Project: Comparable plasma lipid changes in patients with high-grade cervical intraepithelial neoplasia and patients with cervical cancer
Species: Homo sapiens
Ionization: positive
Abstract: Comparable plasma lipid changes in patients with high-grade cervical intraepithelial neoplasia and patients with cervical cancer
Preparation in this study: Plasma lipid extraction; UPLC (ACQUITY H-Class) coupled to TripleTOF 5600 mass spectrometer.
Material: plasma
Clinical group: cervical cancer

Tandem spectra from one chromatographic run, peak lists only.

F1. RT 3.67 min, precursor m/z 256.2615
256.2619 | 100
239.1421 | 67
239.1465 | 67
239.1530 | 55
133.0865 | 22
127.0874 | 17
196.9141 | 17
84.0825 | 11

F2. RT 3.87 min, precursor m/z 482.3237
341.3001 | 100
482.3182 | 93
482.3275 | 93
341.3158 | 57
341.3105 | 50
341.2923 | 43
465.3664 | 29
465.3755 | 29
341.2870 | 22

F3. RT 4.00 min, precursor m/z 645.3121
645.3079 | 100
645.3151 | 76
547.3517 | 34
547.3616 | 24
636.9402 | 17

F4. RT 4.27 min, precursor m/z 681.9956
681.9934 | 100
682.0008 | 97
673.4710 | 9

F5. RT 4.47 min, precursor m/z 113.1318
69.0333 | 100
55.0301 | 50
55.0574 | 50
67.0533 | 50
69.0286 | 50
69.0392 | 50
83.0594 | 50
84.0655 | 50
84.9969 | 50
85.0647 | 50
85.0881 | 50
95.0223 | 50
95.0898 | 50
113.1322 | 50

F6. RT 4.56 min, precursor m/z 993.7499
993.7593 | 100
993.7459 | 68
931.7864 | 6
990.6217 | 6
496.8759 | 3

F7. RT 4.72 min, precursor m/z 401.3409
401.3437 | 100
401.3381 | 57
59.0654 | 9
177.1197 | 9
383.3332 | 9
231.1839 | 5
242.9498 | 5
243.1458 | 5
272.9498 | 5
295.0439 | 5
296.1906 | 5
296.2148 | 5
312.3192 | 5

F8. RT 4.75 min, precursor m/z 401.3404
401.3355 | 100
383.3224 | 19
365.3258 | 12
157.0928 | 6
300.0182 | 6
301.2873 | 6
325.2805 | 6
327.2686 | 6
338.8820 | 6
343.1270 | 6
343.2919 | 6

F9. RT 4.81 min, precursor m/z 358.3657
358.3624 | 100
358.3677 | 65
341.0887 | 30
341.0966 | 25
341.1044 | 25
59.0645 | 5
313.1491 | 5
314.8716 | 5
316.9510 | 5
323.1538 | 5
323.2503 | 5

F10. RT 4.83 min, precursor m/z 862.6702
862.6590 | 100
862.6714 | 44
862.6797 | 41
237.8107 | 3
802.8033 | 3
818.8679 | 3
819.1388 | 3
831.8080 | 3

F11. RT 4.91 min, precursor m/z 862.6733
862.6805 | 100
862.6639 | 75
632.7851 | 3
644.2633 | 3
676.7269 | 3
736.7355 | 3
741.1140 | 3
758.7104 | 3
778.8105 | 3
779.9109 | 3
782.7347 | 3

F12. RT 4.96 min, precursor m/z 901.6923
901.6855 | 100
901.6940 | 93
132.9041 | 6
704.3270 | 6
763.2831 | 6
790.1449 | 6
803.5778 | 6
813.9242 | 6
817.9197 | 6
818.2995 | 6
818.7482 | 6
828.3374 | 6
839.7175 | 6

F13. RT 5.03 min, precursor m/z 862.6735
862.6797 | 100
862.6714 | 96
104.1075 | 4

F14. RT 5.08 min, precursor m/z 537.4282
282.0533 | 100
520.1266 | 84
281.0481 | 67
520.1459 | 67
537.4234 | 67
504.1177 | 51
282.0438 | 33
341.0125 | 33

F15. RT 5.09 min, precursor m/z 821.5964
821.5872 | 100
821.5953 | 62
755.5763 | 7
566.3443 | 3
759.8194 | 3

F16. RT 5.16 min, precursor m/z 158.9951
98.9769 | 100
98.9826 | 30
158.9970 | 15
99.9775 | 8

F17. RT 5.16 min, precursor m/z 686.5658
686.5624 | 100
686.5698 | 55
132.1428 | 5

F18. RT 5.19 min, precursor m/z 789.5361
789.5422 | 100
789.5263 | 79
772.5789 | 19
399.3375 | 6

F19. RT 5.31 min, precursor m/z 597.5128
597.5046 | 100
597.5115 | 89
597.5184 | 83
580.4802 | 17
580.4871 | 17
580.4973 | 17
580.4734 | 11
105.0685 | 5

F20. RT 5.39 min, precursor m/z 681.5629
681.4905 | 100
681.5533 | 63
681.5606 | 59
681.4795 | 50
681.5680 | 49
681.5385 | 46
681.5127 | 41
681.4721 | 37
681.5053 | 36
681.5828 | 27
681.9886 | 27
681.5275 | 19
682.0107 | 14
681.3762 | 9
681.9628 | 9

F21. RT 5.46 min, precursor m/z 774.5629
756.5333 | 100
756.5566 | 84
774.5625 | 83
774.5546 | 78
774.5703 | 70
756.5721 | 67
756.5411 | 67

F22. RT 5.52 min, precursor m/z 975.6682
975.6581 | 100
975.6669 | 80
975.6758 | 70
972.5977 | 10
782.8615 | 5
882.6312 | 5
887.9617 | 5
891.6116 | 5
892.7637 | 5
893.8870 | 5
895.6324 | 5
903.9775 | 5
913.5992 | 5
913.7145 | 5

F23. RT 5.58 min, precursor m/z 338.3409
338.3362 | 100
338.3414 | 90
59.0622 | 26
60.0720 | 10
303.2993 | 10
321.1782 | 10
321.3099 | 10

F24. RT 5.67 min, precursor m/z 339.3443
339.3447 | 100
339.3395 | 89
59.0719 | 11
322.3029 | 11
59.0600 | 5
329.8548 | 5

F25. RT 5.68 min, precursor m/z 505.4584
505.4573 | 100
496.8794 | 50
496.8668 | 24
497.3676 | 24

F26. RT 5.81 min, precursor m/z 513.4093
513.4144 | 100
513.4048 | 68
504.8705 | 14
504.8609 | 9
88.1148 | 4

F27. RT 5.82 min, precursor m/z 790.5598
790.5494 | 100
790.5613 | 89
772.5460 | 23
772.5382 | 12
754.5288 | 7
772.5186 | 7
177.1064 | 4

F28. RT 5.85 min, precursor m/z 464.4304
447.4107 | 100
464.4341 | 91
464.4280 | 64
447.3928 | 55
447.4018 | 50
447.1209 | 27
447.1149 | 23
74.1005 | 18
447.3809 | 18

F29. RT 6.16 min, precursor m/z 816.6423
816.6384 | 100
816.6465 | 63
782.5806 | 6
277.1136 | 3

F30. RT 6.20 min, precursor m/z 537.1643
537.1686 | 100
504.0930 | 17
520.1497 | 14
281.0483 | 10
520.1401 | 10
282.0464 | 7
492.9102 | 7
520.1272 | 7

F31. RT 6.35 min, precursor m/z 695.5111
695.5015 | 100
695.3488 | 90
695.5128 | 74
695.5239 | 68
695.3674 | 58
695.3600 | 47
695.4904 | 47
695.4643 | 37
695.5351 | 37
695.3376 | 32
695.3786 | 32
695.4792 | 32
695.3898 | 27
695.5463 | 27
695.3301 | 21
695.4568 | 15
695.2482 | 10
695.4308 | 10
695.8668 | 10
695.9376 | 10

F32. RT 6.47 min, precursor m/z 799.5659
799.5649 | 100
799.5769 | 93
781.5535 | 53
781.5653 | 39
781.5455 | 26
781.5297 | 20
149.0231 | 6

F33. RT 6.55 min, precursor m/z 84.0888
84.0810 | 100
84.0862 | 75
84.0784 | 65
84.1069 | 5
84.0461 | 5

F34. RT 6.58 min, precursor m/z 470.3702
470.3690 | 100
173.1092 | 4
270.2603 | 4
281.0150 | 4
292.1678 | 4
317.2500 | 4
346.8059 | 4
366.9126 | 4
369.1732 | 4
385.1723 | 4
408.7912 | 4
408.9283 | 4
410.1607 | 4
429.2695 | 4
429.3690 | 4
435.2031 | 4
453.2813 | 4
453.3957 | 4
461.3485 | 4

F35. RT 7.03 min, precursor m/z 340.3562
340.3588 | 100
340.3535 | 89
59.0610 | 11
59.0686 | 11
243.1352 | 5
254.1448 | 5
256.1195 | 5
257.1335 | 5
280.8947 | 5

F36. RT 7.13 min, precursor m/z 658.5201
658.5110 | 100
658.5219 | 82
497.3778 | 31
497.3841 | 23
497.3652 | 14
641.5054 | 9
177.1274 | 4

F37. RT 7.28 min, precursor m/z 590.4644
590.4692 | 100
590.4589 | 76
59.0567 | 6
59.0621 | 6
362.3233 | 6
383.2723 | 6
469.8878 | 6
471.8530 | 6
474.9056 | 6
484.8406 | 6
484.9247 | 6
486.8867 | 6
503.0400 | 6
508.9132 | 6
510.8976 | 6

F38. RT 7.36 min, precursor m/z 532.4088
532.4081 | 100
532.4146 | 61
273.1835 | 11
515.4205 | 11
59.0731 | 5
85.1052 | 5
344.1170 | 5
428.8073 | 5
430.8636 | 5
444.1383 | 5
444.8950 | 5
445.0023 | 5
447.8143 | 5
449.2326 | 5
450.1405 | 5
474.3365 | 5

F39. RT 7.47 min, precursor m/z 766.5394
766.5289 | 100
766.5367 | 89
706.8364 | 7
490.2749 | 3
644.9084 | 3
652.1982 | 3
652.3354 | 3
664.4293 | 3
674.2476 | 3
697.5103 | 3
698.5107 | 3
703.8570 | 3

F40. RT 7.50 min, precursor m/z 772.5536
772.5491 | 100
772.5649 | 60
676.5573 | 9
